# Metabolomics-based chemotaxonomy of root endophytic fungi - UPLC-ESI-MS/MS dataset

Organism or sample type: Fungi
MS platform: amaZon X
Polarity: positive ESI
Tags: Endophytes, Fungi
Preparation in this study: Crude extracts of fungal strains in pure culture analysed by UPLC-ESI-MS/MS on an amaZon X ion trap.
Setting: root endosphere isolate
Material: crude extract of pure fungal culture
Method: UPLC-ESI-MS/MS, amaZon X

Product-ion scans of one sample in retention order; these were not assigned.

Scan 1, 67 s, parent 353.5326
# mz;Height
214.9553;100
284.9991;83
165.0243;62
216.9785;25
320.9862;19
286.0039;13
286.9621;12
215.9617;9
335.0679;6
323.0274;5
334.1241;4
166.0957;4
324.9963;4
287.1579;4
293.1012;3
311.0217;3
321.9944;2
325.9857;2

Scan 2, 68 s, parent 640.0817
# mz;Height
196.0937;100
214.0885;51
527.2423;25
528.2594;18
469.1096;16
621.2139;14
576.8899;14
185.9561;11
471.0258;10
602.7291;10
594.5768;10
428.1994;10
427.2100;10
612.2856;9
394.1682;8
592.7059;8
528.4780;8
314.2187;8

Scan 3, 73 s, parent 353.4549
# mz;Height
214.9645;100
284.9887;92
165.0335;79
321.0289;24
286.9720;20
216.9674;16
215.9644;16
285.9918;12
293.0237;10
334.1351;7
165.9827;7
335.1465;4
322.9189;3
336.0302;3
321.9860;3
311.0688;3
294.9758;3
336.2051;3

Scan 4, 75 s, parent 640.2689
# mz;Height
196.1153;100
214.0735;53
527.2798;50
427.2343;18
186.0869;18
532.9471;18
470.0833;18
620.7363;14
594.9214;13
595.2987;12
612.3293;12
623.7415;11
442.1122;10
471.3012;10
197.0575;10
621.2123;9
577.7687;9
270.0221;9

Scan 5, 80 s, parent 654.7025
# mz;Height
210.1415;100
196.1291;94
214.1353;85
541.2761;51
636.8216;48
441.2762;48
626.3517;35
527.2986;34
635.8303;32
564.7269;30
542.2947;29
608.9243;28
515.8810;25
528.2644;25
636.4533;24
427.2836;22
590.8882;21
446.8672;19

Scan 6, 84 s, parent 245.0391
# mz;Height
120.0807;100
217.0247;68
186.2236;54
226.1690;36
215.0010;36
226.9248;22
228.8655;21
146.9571;16
227.1325;14
152.1156;14
185.1370;13
200.0536;13
227.8070;12
113.1184;12
187.0222;9
225.9192;9
121.0219;8
228.1490;7

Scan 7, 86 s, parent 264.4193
# mz;Height
207.0023;100
247.0734;61
150.0063;14
245.1154;11
247.2718;8
229.0468;5
208.0241;5
207.2503;5
109.1112;3
193.0262;3
258.8982;3
221.9037;3
246.0383;2
107.0208;2
151.0438;2
244.8299;2
248.0036;2
227.0750;2

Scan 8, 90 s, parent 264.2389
# mz;Height
207.0097;100
247.0474;62
149.9889;21
245.2170;18
246.1526;8
245.9648;7
235.0614;7
234.0719;6
121.1436;5
113.0788;5
227.0752;4
231.1577;3
242.1376;3
133.0038;3
205.0733;3
202.8971;3
161.0221;3
216.2641;3

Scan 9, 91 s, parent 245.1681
# mz;Height
217.0530;100
120.0277;51
215.0436;42
186.1607;37
201.0614;25
225.9647;20
198.9930;15
161.0529;15
200.0232;15
186.9948;14
225.0129;13
223.9276;13
135.0459;13
179.8344;12
188.1906;10
195.0530;8
119.1472;8
175.0648;7

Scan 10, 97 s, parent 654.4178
# mz;Height
210.1762;100
196.0592;70
214.0801;61
441.2250;44
541.3390;42
635.8878;42
626.2693;38
228.1076;32
527.1429;22
428.2077;21
643.8032;18
599.9005;18
485.8715;18
517.9294;16
427.2814;16
592.1119;16
581.2705;15
506.3983;14

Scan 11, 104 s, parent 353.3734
# mz;Height
214.9590;100
285.0132;87
165.0428;69
321.0051;12
216.9431;11
286.0137;11
215.9846;9
286.9941;9
318.0192;8
166.0105;6
336.0238;5
323.0439;5
310.9760;4
334.1597;4
292.9761;4
335.0488;3
322.0486;3
252.9302;3

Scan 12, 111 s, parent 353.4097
# mz;Height
214.9726;100
285.0054;75
165.0716;57
320.9878;13
217.0076;11
287.0034;10
166.0022;7
285.9986;7
216.0424;7
334.0608;6
292.9571;5
335.1831;4
318.1357;3
336.0591;3
323.0205;3
306.0197;2
310.9084;2
325.0195;2

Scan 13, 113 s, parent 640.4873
# mz;Height
196.1401;100
214.0883;40
577.9732;29
427.1602;29
612.3524;21
528.2584;20
527.2198;19
595.0154;15
471.8089;15
594.7576;13
622.2675;13
470.8589;13
425.0676;13
575.9048;11
595.8567;10
579.0113;10
620.8305;10
551.9221;10

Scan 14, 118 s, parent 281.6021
# mz;Height
180.0298;100
247.2240;28
265.2117;24
181.0320;16
153.0638;11
182.0927;10
123.1333;8
263.3188;7
135.0744;6
149.0917;5
148.0910;5
248.0429;5
151.0053;5
262.1044;5
212.1043;4
245.1896;4
125.0498;4
163.0968;4

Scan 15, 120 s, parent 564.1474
# mz;Height
305.9767;100
323.0326;39
307.0380;29
350.9203;26
520.0032;26
349.9716;23
392.9083;16
321.9045;15
518.8982;15
290.9468;14
275.9532;13
336.0720;13
516.8927;12
367.8987;12
444.9667;12
305.0877;11
552.7129;11
546.1475;11

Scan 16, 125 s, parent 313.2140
# mz;Height
296.1650;100
293.2687;49
162.1428;48
293.9407;40
288.2580;40
232.0990;38
133.1467;30
290.8642;30
237.0076;27
278.0800;27
255.1416;27
280.2708;26
296.9875;26
223.8971;24
175.0842;24
200.8967;23
103.0424;23
228.1196;22

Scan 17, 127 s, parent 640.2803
# mz;Height
196.1109;100
214.1153;44
527.2036;40
427.1272;34
576.9005;21
469.0356;21
579.7671;19
310.0614;17
532.9780;16
621.8167;16
620.9288;15
432.2979;14
543.6946;13
548.8782;13
577.3064;12
593.9479;12
576.0844;11
565.8933;11

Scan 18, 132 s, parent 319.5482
# mz;Height
180.9746;100
165.0743;33
251.0153;33
290.0984;28
182.0430;13
301.1639;8
302.0582;7
286.9601;7
162.0090;7
288.0793;6
302.7723;6
231.0327;4
190.0989;4
252.0688;4
166.0362;4
298.0726;3
291.0040;3
226.1781;3

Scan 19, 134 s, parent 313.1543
# mz;Height
290.2607;100
296.2913;82
227.1090;70
269.9905;69
133.0782;63
279.2627;59
277.1426;56
189.0533;46
253.1684;45
258.0533;44
223.9399;44
294.9588;44
257.2065;40
109.1078;38
177.1358;32
163.0216;31
299.0540;31
291.9281;30

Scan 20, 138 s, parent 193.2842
# mz;Height
164.9984;100
136.0533;6
147.1770;3

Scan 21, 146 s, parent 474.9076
# mz;Height
456.9596;100
411.9684;80
455.9779;75
412.9974;65
430.0148;47
367.9914;39
386.0280;30
432.9709;26
431.0336;24
414.9831;21
457.9619;21
414.0186;19
438.9870;16
390.0675;15
389.0116;15
433.9417;10
437.9528;10
454.9255;9

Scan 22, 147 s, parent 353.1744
# mz;Height
214.9356;100
284.9736;79
165.0101;55
320.9866;21
285.9603;12
152.9971;9
215.9670;8
328.8533;7
293.0141;7
310.9529;6
194.9744;5
329.9055;5
330.8618;4
335.9738;4
166.0280;4
334.1102;4
335.1463;3
183.0129;3

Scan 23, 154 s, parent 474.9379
# mz;Height
248.9939;100
456.9578;57
455.9163;46
411.9998;45
412.9566;34
457.9480;26
430.9892;24
386.0461;22
432.9599;20
249.9832;18
389.9278;15
387.0183;15
414.9442;14
429.9543;13
367.9814;11
454.9521;10
432.0343;9
390.9085;9

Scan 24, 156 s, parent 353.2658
# mz;Height
214.9319;100
284.9706;89
165.0453;57
321.0225;19
286.0040;16
334.1549;12
215.9431;8
311.0544;7
166.0120;5
321.9836;4
336.2071;3
294.0294;3
286.9357;3
335.0104;3
208.9989;3
328.9280;2
321.1667;2
329.8740;2

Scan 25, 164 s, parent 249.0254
# mz;Height
230.9914;100
184.0219;21
177.1948;20
229.1094;19
121.0318;19
119.9444;17
220.1523;13
163.0531;13
149.0487;12
176.9070;10
232.9588;9
171.1146;9
117.0440;9
219.0261;8
159.1745;8
235.9612;7
168.8655;7
222.8031;7

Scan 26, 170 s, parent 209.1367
# mz;Height
191.0394;100
199.9593;60
149.0838;35
194.0216;35
130.8345;34
180.9904;25
185.8034;10
189.0517;10

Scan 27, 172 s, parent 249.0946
# mz;Height
230.9453;100
151.1128;43
201.1483;38
229.2280;27
177.0785;26
206.8341;24
219.0215;23
148.9279;20
235.9578;19
101.1055;15
159.0844;15
219.1490;13
187.0844;13
205.1163;12
236.7721;12
188.9601;11
237.0579;11
206.0530;10

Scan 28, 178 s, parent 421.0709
# mz;Height
195.0210;100
210.9938;47
403.0401;23
193.0153;20
195.9836;14
384.9928;11
248.9653;8
385.9888;7
402.1868;7
357.9994;6
367.0041;5
179.9850;5
375.0519;5
386.9517;4
403.9758;4
208.9572;3
149.0438;3
379.2411;3

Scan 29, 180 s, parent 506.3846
# mz;Height
489.1735;100
488.0059;80
486.9037;79
471.9607;46
334.8054;34
295.0292;34
461.8408;34
473.0447;30
487.2074;26
403.9527;25
335.1172;24
441.9933;23
462.9793;22
209.0532;21
464.0475;21
489.9015;21
444.0748;21
413.9328;20

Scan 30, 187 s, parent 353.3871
# mz;Height
214.9601;100
285.0228;69
165.0212;51
321.0052;12
216.9426;11
215.9167;11
334.1001;8
285.9775;8
287.0520;7
293.0238;6
323.0595;4
166.0574;4
340.9617;4
336.0892;4
337.9175;3
311.0488;3
336.2868;3
322.0721;3
